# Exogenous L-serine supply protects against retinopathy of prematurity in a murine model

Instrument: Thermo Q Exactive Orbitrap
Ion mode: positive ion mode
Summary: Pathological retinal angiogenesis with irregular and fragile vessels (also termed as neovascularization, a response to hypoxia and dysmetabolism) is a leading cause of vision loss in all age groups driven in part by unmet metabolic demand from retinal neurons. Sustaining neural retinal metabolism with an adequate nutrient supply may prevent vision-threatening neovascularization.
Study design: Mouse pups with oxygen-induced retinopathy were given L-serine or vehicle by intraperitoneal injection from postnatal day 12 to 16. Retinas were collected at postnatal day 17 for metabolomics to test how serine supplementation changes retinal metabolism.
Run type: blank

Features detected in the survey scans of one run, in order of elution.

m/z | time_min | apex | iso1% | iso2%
136.0754 | 13.42 | 5.7e3 | - | -
291.1287 | 13.44 | 1.8e4 | - | -
179.9772 | 13.44 | 5.6e3 | - | -
276.1656 | 13.49 | 9.2e3 | - | -
215.1746 | 13.49 | 7.8e3 | - | -
185.1166 | 13.49 | 7.4e3 | - | -
112.0394 | 13.49 | 7.3e3 | - | -
99.0807 | 13.49 | 7.0e3 | - | -
285.1466 | 13.49 | 5.9e3 | - | -
160.1075 | 13.49 | 5.9e3 | - | -
340.8830 | 13.51 | 7.6e3 | - | -
224.9872 | 13.51 | 7.3e3 | - | -
156.9613 | 13.51 | 6.1e3 | - | -
144.9505 | 13.56 | 3.3e4 | - | -
304.1604 | 13.56 | 1.8e4 | - | -
136.1118 | 13.56 | 8.1e3 | - | -
172.1690 | 13.56 | 6.0e3 | - | -
216.0346 | 13.56 | 5.8e3 | - | -
250.0852 | 13.56 | 5.5e3 | - | -
421.1017 | 13.58 | 7.5e3 | - | -
222.0241 | 13.58 | 5.7e3 | - | -
326.0556 | 13.63 | 1.5e4 | - | -
159.1123 | 13.63 | 8.1e3 | - | -
289.1607 | 13.63 | 7.8e3 | - | -
204.0430 | 13.63 | 7.4e3 | - | -
78.9847 | 13.63 | 6.2e3 | - | -
259.1895 | 13.63 | 6.1e3 | - | -
276.1067 | 13.63 | 5.7e3 | - | -
307.5839 | 13.65 | 2.8e4 | - | -
439.1410 | 13.65 | 1.6e4 | - | -
308.0796 | 13.65 | 1.2e4 | - | -
124.9997 | 13.65 | 1.2e4 | - | -
657.1221 | 13.65 | 1.0e4 | - | -
131.1176 | 13.65 | 7.1e3 | - | -
282.0508 | 13.65 | 5.6e3 | - | -
270.3144 | 13.65 | 5.5e3 | - | -
340.0269 | 13.68 | 9.0e3 | - | -
74.0853 | 13.68 | 8.1e3 | - | -
248.1596 | 13.68 | 6.9e3 | - | -
75.0558 | 13.68 | 6.2e3 | - | -
